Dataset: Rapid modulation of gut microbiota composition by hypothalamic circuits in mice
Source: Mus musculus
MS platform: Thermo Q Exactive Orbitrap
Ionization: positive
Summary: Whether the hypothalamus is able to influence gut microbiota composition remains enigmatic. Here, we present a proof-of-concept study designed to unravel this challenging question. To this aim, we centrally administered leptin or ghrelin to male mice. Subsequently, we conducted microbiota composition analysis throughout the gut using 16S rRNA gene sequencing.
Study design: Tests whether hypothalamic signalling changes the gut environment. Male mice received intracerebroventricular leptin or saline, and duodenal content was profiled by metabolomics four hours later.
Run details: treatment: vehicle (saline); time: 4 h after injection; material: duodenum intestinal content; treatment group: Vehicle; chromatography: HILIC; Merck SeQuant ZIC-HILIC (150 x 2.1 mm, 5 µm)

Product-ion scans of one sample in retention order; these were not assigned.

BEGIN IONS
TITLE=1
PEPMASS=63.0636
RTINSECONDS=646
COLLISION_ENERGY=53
54.9672 4
57.8322 4
60.0850 4
63.0637 100
END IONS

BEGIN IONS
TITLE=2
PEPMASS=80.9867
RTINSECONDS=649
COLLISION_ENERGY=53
53.0391 5
53.9979 47
54.0343 100
END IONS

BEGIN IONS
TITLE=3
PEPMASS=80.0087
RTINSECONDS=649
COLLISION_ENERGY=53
53.2872 98
54.0734 92
63.8835 98
77.9848 100
END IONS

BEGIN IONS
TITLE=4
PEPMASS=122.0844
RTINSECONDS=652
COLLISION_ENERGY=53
75.0758 100
105.0701 6
122.0846 18
END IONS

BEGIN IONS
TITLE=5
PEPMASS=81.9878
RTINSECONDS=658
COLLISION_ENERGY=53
55.0013 37
55.0374 100
END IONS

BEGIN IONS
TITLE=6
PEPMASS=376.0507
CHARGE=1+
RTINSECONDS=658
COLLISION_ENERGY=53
108.0115 13
126.0221 100
251.0367 34
END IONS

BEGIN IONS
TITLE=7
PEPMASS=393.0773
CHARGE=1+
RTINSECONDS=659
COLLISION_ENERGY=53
108.0115 11
126.0221 100
251.0366 46
376.0518 4
END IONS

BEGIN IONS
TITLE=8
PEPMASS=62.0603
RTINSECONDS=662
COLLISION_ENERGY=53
55.0430 1
62.0603 100
END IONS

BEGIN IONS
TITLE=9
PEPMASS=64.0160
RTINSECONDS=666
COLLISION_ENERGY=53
51.7724 25
55.6579 26
58.4509 26
64.0187 100
END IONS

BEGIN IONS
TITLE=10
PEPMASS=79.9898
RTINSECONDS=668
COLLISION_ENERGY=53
50.6747 81
55.5489 83
56.5975 78
63.4095 88
75.6457 100
END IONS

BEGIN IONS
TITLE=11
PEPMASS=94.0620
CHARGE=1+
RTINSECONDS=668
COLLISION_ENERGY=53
53.0263 20
58.0282 13
76.9231 13
94.0620 100
END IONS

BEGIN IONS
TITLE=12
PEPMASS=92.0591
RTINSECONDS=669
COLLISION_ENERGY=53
53.5541 86
61.1297 97
67.4442 100
END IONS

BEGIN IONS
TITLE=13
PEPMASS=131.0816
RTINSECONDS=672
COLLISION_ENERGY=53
90.0551 100
END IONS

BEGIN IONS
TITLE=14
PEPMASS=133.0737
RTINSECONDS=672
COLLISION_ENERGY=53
86.0966 2
87.0264 2
87.0998 11
88.0588 5
90.0551 53
91.0583 100
92.0593 7
115.0699 4
END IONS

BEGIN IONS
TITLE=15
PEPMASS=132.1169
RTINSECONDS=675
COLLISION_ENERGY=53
87.0554 5
90.0551 100
114.0663 3
END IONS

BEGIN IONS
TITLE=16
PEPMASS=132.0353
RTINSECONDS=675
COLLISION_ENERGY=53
87.0554 5
90.0551 100
114.0663 3
END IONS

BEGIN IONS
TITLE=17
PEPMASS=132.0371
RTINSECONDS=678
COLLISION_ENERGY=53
87.0554 4
90.0551 100
114.0663 3
END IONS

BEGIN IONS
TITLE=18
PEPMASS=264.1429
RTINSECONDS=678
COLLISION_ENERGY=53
90.0551 47
91.0583 19
98.9844 4
132.0770 100
133.0811 71
END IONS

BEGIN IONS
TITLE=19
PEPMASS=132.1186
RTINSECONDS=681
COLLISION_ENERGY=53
86.0965 2
87.0554 5
90.0551 100
114.0663 3
END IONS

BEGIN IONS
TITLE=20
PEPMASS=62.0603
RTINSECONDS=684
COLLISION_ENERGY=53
62.0603 100
END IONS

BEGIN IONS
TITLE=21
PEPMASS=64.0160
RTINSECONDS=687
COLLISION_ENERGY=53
50.0803 33
52.1561 35
64.0182 100
END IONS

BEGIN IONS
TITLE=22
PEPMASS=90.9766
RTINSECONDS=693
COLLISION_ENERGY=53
50.0776 28
70.9605 22
73.0842 100
75.9123 22
END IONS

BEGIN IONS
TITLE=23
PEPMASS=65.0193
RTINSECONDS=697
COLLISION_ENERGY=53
53.5855 82
61.0884 85
62.0848 100
END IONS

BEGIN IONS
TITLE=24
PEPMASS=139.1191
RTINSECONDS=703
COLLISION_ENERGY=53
74.0866 13
84.0446 3
86.9227 4
92.1103 100
122.0599 4
129.0673 4
139.1197 3
END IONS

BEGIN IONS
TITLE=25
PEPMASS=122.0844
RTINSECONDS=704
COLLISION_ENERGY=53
75.0757 100
79.0543 3
92.0020 11
105.0700 20
122.0845 17
END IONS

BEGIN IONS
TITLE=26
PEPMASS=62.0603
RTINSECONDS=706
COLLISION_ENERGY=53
62.0604 100
END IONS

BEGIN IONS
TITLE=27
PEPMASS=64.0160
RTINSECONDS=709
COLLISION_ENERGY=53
52.2896 100
END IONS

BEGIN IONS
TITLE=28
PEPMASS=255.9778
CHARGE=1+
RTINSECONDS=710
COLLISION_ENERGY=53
120.0033 100
END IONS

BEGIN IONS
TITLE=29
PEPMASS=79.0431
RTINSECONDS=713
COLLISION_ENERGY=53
50.4159 4
52.0186 100
76.6806 5
79.0427 11
END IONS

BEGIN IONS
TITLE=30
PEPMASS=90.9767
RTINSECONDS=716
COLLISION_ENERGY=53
71.0686 14
73.0842 100
84.9131 9
END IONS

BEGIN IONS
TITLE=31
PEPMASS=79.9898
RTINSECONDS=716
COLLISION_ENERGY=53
66.8636 91
76.8113 100
78.3567 90
END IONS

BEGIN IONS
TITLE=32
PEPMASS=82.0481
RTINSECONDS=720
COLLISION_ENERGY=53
55.0375 85
82.0481 100
END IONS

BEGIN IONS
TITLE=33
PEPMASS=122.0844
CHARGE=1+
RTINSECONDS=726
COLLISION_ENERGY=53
75.0757 100
79.0541 4
81.0445 2
95.0490 4
103.0541 4
105.0700 35
122.0846 16
END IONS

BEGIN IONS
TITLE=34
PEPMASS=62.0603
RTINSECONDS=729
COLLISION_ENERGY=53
53.0312 3
62.0603 100
END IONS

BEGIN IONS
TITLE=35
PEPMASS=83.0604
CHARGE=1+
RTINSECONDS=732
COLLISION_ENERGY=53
75.3664 30
83.0604 100
END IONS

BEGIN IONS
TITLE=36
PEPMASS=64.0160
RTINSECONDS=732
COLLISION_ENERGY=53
50.5020 28
52.0150 22
52.0513 28
52.9782 22
53.1194 27
53.2303 30
53.4739 28
53.9023 25
54.8957 21
56.2705 26
56.3447 25
56.4500 26
57.9311 27
59.6312 28
59.8656 26
60.5641 26
60.8805 30
61.2863 25
61.6652 34
62.4532 30
64.0183 100
END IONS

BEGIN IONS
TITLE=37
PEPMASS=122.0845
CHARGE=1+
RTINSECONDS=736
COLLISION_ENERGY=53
59.0680 39
77.0913 100
81.0529 11
83.8965 6
92.0030 11
END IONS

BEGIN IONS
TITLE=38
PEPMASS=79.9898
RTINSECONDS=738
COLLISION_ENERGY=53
54.3775 87
58.7911 100
66.2313 91
69.9403 91
END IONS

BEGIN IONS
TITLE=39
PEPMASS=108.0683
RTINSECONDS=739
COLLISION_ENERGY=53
51.0569 32
54.1003 37
58.2687 39
62.9999 100
64.2250 36
END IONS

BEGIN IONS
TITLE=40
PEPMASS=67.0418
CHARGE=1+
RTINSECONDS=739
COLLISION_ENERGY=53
50.8044 100
51.2881 94
56.8651 88
END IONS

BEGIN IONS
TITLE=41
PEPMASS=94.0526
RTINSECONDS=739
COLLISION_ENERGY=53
52.0186 100
70.0289 61
79.1853 56
89.4572 55
END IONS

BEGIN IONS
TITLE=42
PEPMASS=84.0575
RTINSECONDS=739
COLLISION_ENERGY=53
56.0499 100
56.9682 57
59.8937 57
END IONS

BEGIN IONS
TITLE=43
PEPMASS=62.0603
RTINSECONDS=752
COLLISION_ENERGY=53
56.1818 4
56.7437 4
57.0063 4
58.2180 4
59.9086 5
60.0873 5
62.0603 100
END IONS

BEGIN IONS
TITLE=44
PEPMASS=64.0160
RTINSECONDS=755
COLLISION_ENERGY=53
50.4104 59
51.5803 60
52.3298 54
56.6489 67
64.0183 100
END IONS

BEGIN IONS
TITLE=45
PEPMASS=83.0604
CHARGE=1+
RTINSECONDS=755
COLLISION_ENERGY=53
56.0498 100
END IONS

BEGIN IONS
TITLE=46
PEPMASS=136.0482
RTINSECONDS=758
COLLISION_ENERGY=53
62.0944 11
92.0245 24
94.0401 21
119.0355 100
END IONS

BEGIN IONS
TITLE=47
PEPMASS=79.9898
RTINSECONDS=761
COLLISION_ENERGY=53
53.0790 82
58.3591 76
62.8868 100
63.7889 77
64.4033 95
68.3919 72
72.9913 84
END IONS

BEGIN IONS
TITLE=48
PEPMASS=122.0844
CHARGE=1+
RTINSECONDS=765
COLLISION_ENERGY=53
55.0417 9
59.0679 39
77.0913 100
92.0033 13
END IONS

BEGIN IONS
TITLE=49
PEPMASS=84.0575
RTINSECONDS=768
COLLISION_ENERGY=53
56.0499 100
59.0389 34
END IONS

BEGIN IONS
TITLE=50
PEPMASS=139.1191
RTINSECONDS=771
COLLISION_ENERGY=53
74.0867 12
92.1104 100
94.0655 5
121.0395 6
END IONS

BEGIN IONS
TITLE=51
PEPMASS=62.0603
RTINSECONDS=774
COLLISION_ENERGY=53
50.0142 4
50.8020 4
62.0603 100
END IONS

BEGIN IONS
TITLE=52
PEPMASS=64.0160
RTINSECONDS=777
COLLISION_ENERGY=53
58.1786 31
64.0184 100
END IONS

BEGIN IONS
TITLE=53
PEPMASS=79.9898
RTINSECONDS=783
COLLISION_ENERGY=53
53.0220 100
60.1055 69
66.5211 67
END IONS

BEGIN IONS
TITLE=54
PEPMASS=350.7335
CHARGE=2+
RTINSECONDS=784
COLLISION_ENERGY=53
55.0546 15
56.0497 6
60.0813 8
72.0809 52
84.0446 15
84.0809 26
86.0965 100
92.0049 5
96.9688 5
102.9384 5
130.0868 7
143.1190 5
143.9364 5
185.1652 27
189.1590 5
195.5695 5
208.0412 5
213.1605 27
350.7330 29
359.2645 11
488.3086 53
548.9905 6
END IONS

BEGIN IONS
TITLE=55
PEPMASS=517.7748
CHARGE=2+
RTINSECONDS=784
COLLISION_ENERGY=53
80.0331 3
89.5437 2
90.1328 3
91.7767 3
120.0810 9
127.0867 26
151.7689 3
155.0818 16
234.4154 3
236.9565 3
245.7733 3
349.7937 3
455.9652 3
517.7753 100
634.3308 6
664.8716 3
780.4643 4
811.1868 3
934.7356 3
END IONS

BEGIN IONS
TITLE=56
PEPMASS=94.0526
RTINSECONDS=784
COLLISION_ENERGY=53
51.1316 52
52.0187 100
53.3337 46
56.4545 46
57.0392 52
88.0658 76
END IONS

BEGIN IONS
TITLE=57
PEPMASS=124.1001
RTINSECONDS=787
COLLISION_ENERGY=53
59.0681 36
77.0913 100
92.0033 31
108.9527 7
END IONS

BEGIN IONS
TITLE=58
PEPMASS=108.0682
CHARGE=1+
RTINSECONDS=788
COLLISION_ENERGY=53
62.9998 100
63.0071 30
67.0418 41
80.0265 33
END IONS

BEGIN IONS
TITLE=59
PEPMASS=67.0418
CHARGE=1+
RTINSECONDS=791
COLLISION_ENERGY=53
66.0340 60
67.0293 100
END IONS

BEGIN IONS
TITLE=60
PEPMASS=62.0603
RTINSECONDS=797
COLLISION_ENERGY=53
59.5240 6
62.0603 100
END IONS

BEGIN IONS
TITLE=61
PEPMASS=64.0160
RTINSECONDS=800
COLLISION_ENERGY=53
51.6334 39
64.0184 100
END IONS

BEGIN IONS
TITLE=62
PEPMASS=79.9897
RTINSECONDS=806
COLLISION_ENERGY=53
53.0217 79
55.4372 76
60.0896 84
63.6033 78
70.8211 100
77.7262 89
END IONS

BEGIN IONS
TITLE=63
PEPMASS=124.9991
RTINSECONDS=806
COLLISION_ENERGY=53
60.0569 58
78.0673 100
84.0445 35
96.0684 20
END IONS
